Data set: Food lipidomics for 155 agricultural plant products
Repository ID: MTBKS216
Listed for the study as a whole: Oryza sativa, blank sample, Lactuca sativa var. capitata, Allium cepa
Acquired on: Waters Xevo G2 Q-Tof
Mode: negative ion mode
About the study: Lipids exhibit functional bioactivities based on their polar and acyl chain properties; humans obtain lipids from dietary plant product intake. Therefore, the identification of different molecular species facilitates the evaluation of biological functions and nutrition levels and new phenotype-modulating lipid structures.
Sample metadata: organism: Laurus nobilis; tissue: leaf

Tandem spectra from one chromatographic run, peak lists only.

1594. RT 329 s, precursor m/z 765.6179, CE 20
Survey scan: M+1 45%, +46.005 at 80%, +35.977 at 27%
149.0565[0.47]  149.0639[1.00]  353.2493[0.13]  435.3313[0.16]  436.3228[0.16]  488.3523[0.12]  503.3891[0.26]  504.3959[0.12]
750.5667[0.12]  765.6169[0.89]

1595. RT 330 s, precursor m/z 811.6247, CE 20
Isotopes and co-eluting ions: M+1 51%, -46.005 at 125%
233.2376[0.19]  277.2153[1.00]  278.2258[0.24]  353.3570[0.15]  398.3099[0.13]  461.1784[0.27]  550.2354[0.37]  550.4000[0.13]
766.4500[0.16]  767.7509[0.13]

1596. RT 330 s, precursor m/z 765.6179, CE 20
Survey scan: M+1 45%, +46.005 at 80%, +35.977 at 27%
149.0600[1.00]  352.2491[0.06]  435.3318[0.08]  503.3886[0.27]  519.4322[0.12]  747.6133[0.17]  748.5997[0.17]  750.6138[0.17]
751.5889[0.06]  765.6130[0.53]

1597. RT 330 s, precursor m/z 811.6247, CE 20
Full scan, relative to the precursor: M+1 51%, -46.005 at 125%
141.0120[0.15]  152.9917[0.34]  171.0099[0.17]  277.2149[0.79]  353.3357[0.76]  393.3041[0.16]  492.1573[1.00]  528.1823[0.20]
585.2865[0.19]  660.6312[0.16]

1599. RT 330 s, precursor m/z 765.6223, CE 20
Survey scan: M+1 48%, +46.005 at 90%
136.0546[0.14]  149.0604[1.00]  149.1658[0.17]  420.3098[0.12]  488.3722[0.12]  489.3699[0.12]  503.3781[0.12]  732.6041[0.18]
748.6248[0.12]  765.6268[0.89]

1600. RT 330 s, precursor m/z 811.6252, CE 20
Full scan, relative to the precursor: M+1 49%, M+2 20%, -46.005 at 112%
165.1040[0.23]  196.0417[0.18]  256.2408[0.18]  277.2015[1.00]  277.2247[0.77]  279.2305[0.13]  353.3246[0.21]  353.3480[0.29]
445.2811[0.18]  753.3629[0.30]

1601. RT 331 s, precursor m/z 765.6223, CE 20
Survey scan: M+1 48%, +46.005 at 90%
121.0628[0.76]  149.0616[1.00]  165.0857[0.10]  367.2570[0.08]  420.2955[0.15]  435.3134[0.17]  639.5146[0.14]  732.5699[0.21]
747.5969[0.12]  765.6154[0.77]

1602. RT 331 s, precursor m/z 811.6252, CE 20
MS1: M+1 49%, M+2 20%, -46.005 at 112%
277.2056[0.19]  277.2263[0.55]  278.2171[0.07]  279.2182[1.00]  353.3459[0.23]  354.3415[0.11]  386.0555[0.08]  405.1244[0.09]
550.3873[0.31]  767.7209[0.23]

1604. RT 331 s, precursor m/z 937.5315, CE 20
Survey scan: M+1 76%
526.1791[0.18]  527.1845[0.06]  540.2144[0.07]  541.2132[0.40]  542.2103[0.18]  543.2037[0.05]  612.2250[0.06]  891.5349[0.07]
892.5345[0.06]  937.5378[1.00]

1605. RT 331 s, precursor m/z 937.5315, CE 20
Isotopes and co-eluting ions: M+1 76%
526.1910[0.09]  527.1780[0.09]  540.2006[0.07]  541.2169[0.28]  542.2098[0.10]  543.2144[0.06]  891.5411[0.09]  892.4524[0.07]
893.5209[0.08]  937.5416[1.00]

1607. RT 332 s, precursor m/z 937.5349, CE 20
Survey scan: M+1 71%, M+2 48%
526.1891[0.11]  527.1905[0.06]  540.1981[0.07]  541.2106[0.29]  542.2183[0.16]  543.2158[0.05]  613.2252[0.06]  891.5479[0.07]
892.5295[0.07]  937.5348[1.00]

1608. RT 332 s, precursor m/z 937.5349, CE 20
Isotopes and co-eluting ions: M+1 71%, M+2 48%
526.1887[0.10]  527.1864[0.06]  540.2004[0.09]  541.2099[0.28]  542.2106[0.16]  613.2221[0.06]  891.5312[0.07]  892.5372[0.04]
893.5312[0.03]  937.5356[1.00]
